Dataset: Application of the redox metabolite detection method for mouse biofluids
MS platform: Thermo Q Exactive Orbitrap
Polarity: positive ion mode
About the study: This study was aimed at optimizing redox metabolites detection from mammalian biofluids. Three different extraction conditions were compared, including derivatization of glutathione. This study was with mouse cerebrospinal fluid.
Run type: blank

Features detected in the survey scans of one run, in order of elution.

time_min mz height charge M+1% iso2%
15.80 532.383 1.9e4 - - -
15.80 149.096 1.7e4 - - -
15.80 174.112 1.6e4 - - -
15.80 180.964 1.6e4 - - -
15.80 129.066 1.6e4 - - -
15.80 262.165 1.5e4 - - -
15.80 448.289 1.4e4 - - -
15.80 159.100 1.3e4 - - -
15.82 448.349 1.6e4 - - -
15.82 302.868 1.6e4 - - -
15.82 167.143 1.6e4 - - -
15.82 130.065 1.5e4 - - -
15.82 227.164 1.5e4 - - -
15.82 244.190 1.3e4 - - -
15.85 373.945 1.9e4 - - -
15.85 198.949 1.5e4 - - -
15.85 101.096 1.3e4 - - -
15.87 212.164 1.7e4 - - -
15.87 284.867 1.6e4 - - -
15.87 172.141 1.6e4 - - -
15.87 180.102 1.5e4 - - -
15.87 80.049 1.4e4 - - -
15.87 402.882 1.3e4 - - -
15.90 298.922 1.6e4 - - -
15.90 580.321 1.1e4 - - -
15.92 148.060 2.1e4 - - -
15.92 274.959 1.3e4 - - -
15.95 124.076 1.9e4 - - -
15.95 535.264 1.8e4 - - -
15.95 334.961 1.7e4 - - -
15.95 155.982 1.5e4 - - -
15.95 620.435 1.5e4 - - -
15.95 233.211 1.2e4 - - -
15.97 108.081 1.7e4 - - -
15.97 109.065 1.3e4 - - -
16.00 154.948 2.0e4 - - -
16.00 390.877 2.0e4 - - -
16.00 297.082 1.9e4 - - -
16.00 299.956 1.3e4 - - -
16.02 220.198 1.9e4 - - -
16.02 154.123 1.8e4 - - -
16.02 157.028 1.7e4 - - -
16.02 181.086 1.4e4 - - -
16.02 353.917 1.2e4 - - -
16.05 211.200 2.2e4 - - -
16.05 557.246 1.9e4 - - -
16.05 116.071 1.8e4 - - -
16.05 197.117 1.5e4 - - -
16.05 202.144 1.2e4 - - -
16.05 117.070 1.1e4 - - -
16.07 215.973 1.9e4 - - -
16.07 300.897 1.9e4 - - -
16.07 175.096 1.7e4 - - -
16.07 353.120 1.6e4 - - -
16.07 255.231 1.5e4 - - -
16.07 130.065 1.4e4 - - -
16.07 224.185 1.3e4 - - -
16.10 195.138 2.0e4 - - -
16.10 342.169 1.9e4 - - -
16.10 352.936 1.8e4 - - -
16.10 155.070 1.8e4 - - -
16.10 213.148 1.7e4 - - -
16.10 194.154 1.7e4 - - -
16.10 322.294 1.6e4 - - -
16.10 440.874 1.4e4 - - -
16.10 440.838 1.3e4 - - -
16.10 180.102 1.2e4 - - -
16.12 212.164 2.1e4 - - -
16.12 112.076 1.5e4 - - -
16.12 223.169 1.3e4 - - -
16.12 189.122 1.3e4 - - -
16.12 111.080 1.2e4 - - -
16.12 174.131 1.1e4 - - -
16.15 201.148 1.0e4 - - -
16.17 140.107 2.2e4 - - -
16.17 298.922 1.8e4 - - -
16.17 305.251 1.7e4 - - -
16.17 211.133 1.7e4 - - -
16.17 174.112 1.3e4 - - -
16.17 312.891 1.3e4 - - -
16.20 236.172 1.7e4 - - -
16.20 177.131 1.3e4 - - -
16.20 198.112 1.2e4 - - -
16.20 229.143 1.1e4 - - -
16.22 332.331 1.9e4 - - -
16.22 390.867 1.8e4 - - -
16.22 283.225 1.5e4 - - -
16.22 143.154 1.4e4 - - -
16.22 204.087 1.3e4 - - -
16.22 415.211 1.1e4 - - -
16.25 359.921 2.2e4 - - -
16.25 221.138 1.9e4 - - -
16.25 396.915 1.6e4 - - -
16.25 284.221 1.4e4 - - -
16.25 84.044 1.3e4 - - -
16.25 279.180 1.2e4 - - -
16.27 314.146 2.1e4 - - -
16.27 133.065 2.0e4 - - -
16.27 211.096 1.9e4 - - -
16.27 116.053 1.6e4 - - -
16.27 221.074 1.5e4 - - -
16.27 379.900 1.5e4 - - -
16.27 183.149 1.5e4 - - -
16.27 156.149 1.5e4 - - -
16.27 833.238 1.2e4 - - -
16.30 137.132 1.7e4 - - -
16.30 234.134 1.7e4 - - -
16.30 340.267 1.5e4 - - -
16.33 207.174 1.5e4 - - -
16.33 400.349 1.5e4 - - -
16.33 150.128 1.3e4 - - -
16.33 187.945 1.2e4 - - -
16.35 292.908 2.1e4 - - -
16.35 448.349 1.7e4 - - -
16.35 164.920 1.7e4 - - -
16.35 231.159 1.5e4 - - -
16.35 101.096 1.2e4 - - -
16.38 161.132 2.2e4 - - -
16.38 376.937 1.9e4 - - -
16.38 127.087 1.6e4 - - -
16.38 219.971 1.3e4 - - -
16.40 312.899 1.9e4 - - -
16.43 453.875 2.0e4 - - -
16.43 143.070 1.7e4 - - -
16.43 204.123 1.7e4 - - -
16.43 373.945 1.7e4 - - -
16.43 96.081 1.6e4 - - -
16.45 760.217 2.3e4 - - -
16.45 187.096 2.2e4 - - -
16.45 136.112 2.1e4 - - -
16.45 370.981 2.0e4 - - -
16.45 414.849 1.5e4 - - -
16.45 284.294 1.5e4 - - -
16.45 218.936 1.4e4 - - -
16.45 535.264 1.4e4 - - -
16.48 227.200 2.2e4 - - -
16.48 155.047 2.1e4 - - -
16.48 138.017 1.7e4 - - -
16.48 221.153 1.2e4 - - -
16.48 225.184 1.1e4 - - -
16.50 157.028 1.9e4 - - -
16.50 150.091 1.8e4 - - -
16.50 164.107 1.6e4 - - -
16.50 159.157 1.6e4 - - -
16.50 143.154 1.5e4 - - -
16.50 177.131 1.3e4 - - -
16.53 269.004 2.2e4 - - -
16.53 155.070 2.0e4 - - -
16.55 109.065 1.8e4 - - -
16.55 181.159 1.6e4 - - -
16.55 174.112 1.5e4 - - -
16.55 278.903 1.4e4 - - -
16.58 149.096 2.1e4 - - -
16.58 390.867 1.7e4 - - -
16.58 338.908 1.6e4 - - -
16.58 360.863 1.5e4 - - -
16.58 556.854 1.4e4 - - -
16.58 117.070 1.1e4 - - -
16.60 193.159 1.5e4 - - -
16.60 372.857 1.5e4 - - -
16.60 377.933 1.5e4 - - -
16.60 154.123 1.2e4 - - -
16.63 211.200 1.7e4 - - -
16.63 220.133 1.6e4 - - -
16.63 415.916 1.5e4 - - -
16.63 130.123 1.3e4 - - -
16.65 340.881 1.6e4 - - -
16.65 225.091 1.4e4 - - -
16.65 292.908 1.2e4 - - -
16.65 437.899 1.2e4 - - -
16.68 168.138 2.3e4 - - -
16.68 214.180 2.0e4 - - -
16.68 157.028 1.9e4 - - -
16.68 262.165 1.8e4 - - -
16.68 198.112 1.7e4 - - -
16.68 314.146 1.7e4 - - -
16.68 155.982 1.7e4 - - -
16.68 218.936 1.6e4 - - -
16.68 188.941 1.5e4 - - -
16.70 144.102 1.7e4 - - -
16.70 340.267 1.2e4 - - -
16.70 173.081 1.1e4 - - -
16.73 405.299 2.1e4 - - -
16.73 137.132 2.0e4 - - -
16.73 237.184 1.3e4 - - -
16.73 350.325 1.2e4 - - -
16.73 133.086 1.1e4 - - -
16.73 202.144 1.1e4 - - -
16.75 352.971 2.3e4 - - -
16.75 221.138 2.0e4 - - -
16.75 353.918 1.9e4 - - -
16.75 199.997 1.7e4 - - -
16.75 156.149 1.5e4 - - -
16.75 557.245 1.3e4 - - -
16.75 136.112 1.3e4 - - -
16.75 124.076 1.1e4 - - -
16.78 171.959 2.1e4 - - -
16.78 143.070 1.8e4 - - -
16.78 175.131 1.7e4 - - -
16.78 360.864 1.7e4 - - -
